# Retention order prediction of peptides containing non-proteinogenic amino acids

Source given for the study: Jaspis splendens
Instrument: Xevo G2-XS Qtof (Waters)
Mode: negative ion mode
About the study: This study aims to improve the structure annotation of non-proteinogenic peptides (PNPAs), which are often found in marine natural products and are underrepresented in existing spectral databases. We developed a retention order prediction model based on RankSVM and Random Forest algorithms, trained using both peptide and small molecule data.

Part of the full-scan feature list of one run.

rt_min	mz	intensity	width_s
4.94	299.042	5.0e2	1
4.95	179.036	5.5e2	3
4.95	311.063	2.4e2	1
4.95	432.094	2.8e2	2
4.95	159.104	2.8e2	1
4.95	243.064	3.1e2	3
4.96	151.041	2.7e2	1
4.96	116.932	2.4e2	0
4.96	287.056	6.4e2	2
4.96	225.056	4.6e2	3
4.97	116.936	2.9e2	1
4.97	179.030	2.7e2	0
4.97	432.112	3.3e2	1
4.97	287.050	3.0e2	1
4.98	116.930	3.6e2	1
4.98	116.926	4.6e2	3
4.98	179.036	3.6e2	1
4.99	162.036	2.8e2	1
5.00	432.097	4.5e2	1
5.00	159.106	3.2e2	1
5.00	116.934	3.6e2	1
5.01	431.088	6.3e2	1
5.01	373.097	2.4e2	1
5.01	257.083	5.0e2	0
5.02	177.057	5.6e2	1
5.03	257.080	3.5e2	1
5.03	116.929	5.0e2	1
5.03	257.084	3.3e2	1
5.03	432.104	2.6e2	1
5.03	177.061	3.8e2	1
5.03	159.102	3.3e2	1
5.04	194.052	2.8e2	1
5.04	151.040	3.0e2	1
5.04	373.101	2.4e2	1
5.05	373.087	3.2e2	1
5.05	432.098	2.7e2	3
5.05	159.101	2.5e2	1
5.06	431.088	6.7e2	1
5.06	116.925	3.3e2	1
5.07	116.932	4.8e2	1
5.07	299.042	4.0e2	4
5.09	299.059	2.9e2	1
5.09	432.112	2.7e2	1
5.09	299.046	5.3e2	2
5.09	177.058	5.4e2	1
5.10	116.928	4.6e2	1
5.10	373.092	2.7e2	2
5.10	162.030	2.6e2	1
5.10	145.930	2.8e2	1
5.11	177.055	3.9e2	1
5.12	449.116	4.0e2	1
5.12	116.925	2.7e2	2
5.12	177.056	3.7e2	4
5.12	116.932	3.7e2	2
5.13	159.104	2.6e2	1
5.13	432.118	2.5e2	2
5.14	145.933	2.6e2	1
5.15	116.923	2.7e2	1
5.15	116.932	5.2e2	1
5.15	190.028	2.7e2	1
5.16	159.102	2.4e2	2
5.16	237.077	3.8e2	1
5.17	177.050	2.5e2	0
5.17	208.080	3.1e2	1
5.18	179.031	2.8e2	1
5.19	370.005	3.2e2	3
5.19	177.063	2.3e2	0
5.19	103.060	6.2e2	1
5.19	541.995	5.4e2	1
5.19	308.008	2.4e2	1
5.20	131.052	5.0e2	3
5.20	353.000	4.8e2	3
5.20	723.141	3.5e2	2
5.20	884.194	2.7e2	3
5.20	500.075	3.0e2	2
5.20	307.986	2.7e2	1
5.20	358.027	6.1e2	3
5.23	397.988	6.5e2	3
5.23	373.091	5.5e2	2
5.23	307.999	4.5e2	2
5.23	424.037	3.7e2	2
5.23	561.064	2.7e2	2
5.23	163.071	4.2e2	1
5.23	300.046	4.0e2	2
5.23	723.113	3.0e2	1
5.23	532.080	5.5e2	3
5.23	550.045	3.0e2	3
5.23	131.049	5.8e2	4
5.23	694.144	6.2e2	1
5.23	532.053	3.3e2	1
5.23	179.037	2.6e2	1
5.24	349.943	2.9e2	3
5.24	522.034	2.8e2	1
5.24	96.958	2.4e2	1
5.24	500.057	2.6e2	1
5.24	367.924	2.4e2	0
5.24	341.051	3.2e2	1
5.24	712.101	4.0e2	2
5.24	325.978	4.0e2	1
5.24	885.207	2.6e2	1
5.24	515.064	6.3e2	2
5.24	256.035	2.7e2	1
5.24	307.996	6.2e2	1
5.24	369.908	4.9e2	4
5.24	432.101	4.0e2	2
5.24	532.095	2.9e2	1
5.25	370.001	4.5e2	4
5.25	367.909	3.1e2	1
5.25	540.023	3.0e2	1
5.25	325.964	5.0e2	3
5.25	884.201	3.2e2	1
5.26	540.003	4.8e2	1
5.26	357.057	2.5e2	1
5.26	373.093	5.2e2	1
5.26	515.058	2.9e2	1
5.26	367.905	3.9e2	2
5.27	299.036	3.3e2	1
5.27	100.931	2.7e2	1
5.27	369.898	2.6e2	1
5.27	551.134	3.6e2	2
5.28	116.931	4.6e2	1
5.28	177.057	3.4e2	5
5.29	299.056	6.1e2	1
5.30	177.055	3.9e2	1
5.30	299.064	4.4e2	1
5.30	299.039	4.0e2	1
5.31	431.087	4.9e2	1
5.31	331.085	4.8e2	2
5.31	432.096	2.4e2	1
5.34	356.011	3.1e2	1
5.34	331.075	2.7e2	1
5.34	637.990	4.4e2	1
5.34	446.007	2.7e2	1
5.34	656.069	3.4e2	1
5.34	639.027	2.7e2	2
5.35	401.001	2.4e2	1
5.35	866.145	5.7e2	1
5.35	611.053	5.2e2	1
5.35	636.991	3.9e2	1
5.35	613.075	3.0e2	2
5.35	854.109	3.1e2	1
5.35	445.999	4.0e2	0
5.35	639.000	3.5e2	2
5.36	299.038	3.8e2	1
5.36	692.579	3.4e2	1
5.36	693.087	5.4e2	1
5.36	1049.276	3.0e2	1
5.36	652.073	2.8e2	1
5.36	254.058	2.7e2	1
5.36	611.085	5.1e2	1
5.36	867.128	4.7e2	2
5.36	612.071	4.1e2	2
5.36	91.017	4.0e2	2
5.36	837.173	2.9e2	1
5.36	859.142	2.6e2	2
5.36	692.074	5.2e2	1
5.36	1079.233	3.5e2	1
5.36	538.112	2.6e2	0
5.36	383.998	2.5e2	0
5.36	1075.219	4.4e2	2
5.36	269.044	4.4e2	1
5.36	136.016	3.9e2	1
5.36	693.102	3.8e2	1
5.36	538.101	3.9e2	1
5.37	538.091	3.5e2	1
5.37	656.053	2.8e2	2
5.37	652.053	2.4e2	1
5.37	358.029	2.4e2	2
5.37	1048.258	6.6e2	2
5.37	866.150	5.4e2	3
5.37	537.590	2.6e2	2
5.37	595.053	4.0e2	1
5.37	384.007	2.5e2	1
5.37	136.008	3.6e2	1
5.37	537.599	3.4e2	1
5.37	656.080	3.2e2	1
5.37	255.325	3.0e2	1
5.37	1049.250	2.6e2	2
5.37	860.102	2.6e2	1
5.38	258.074	5.8e2	3
5.38	854.105	4.5e2	1
5.38	1075.199	3.8e2	2
5.38	640.004	2.8e2	1
5.38	258.079	4.3e2	1
5.38	867.146	4.3e2	1
5.38	1079.175	3.9e2	1
5.38	821.133	2.9e2	1
5.38	91.019	5.2e2	1
5.38	207.068	3.8e2	1
5.38	612.079	2.7e2	1
5.38	582.046	2.7e2	2
5.38	678.118	2.5e2	1
5.38	417.085	2.6e2	2
5.39	612.064	3.9e2	1
5.39	613.067	2.8e2	2
5.39	637.042	2.5e2	1
5.39	637.012	6.4e2	3
5.39	512.124	3.5e2	1
5.39	656.065	3.5e2	2
5.39	355.994	6.2e2	1
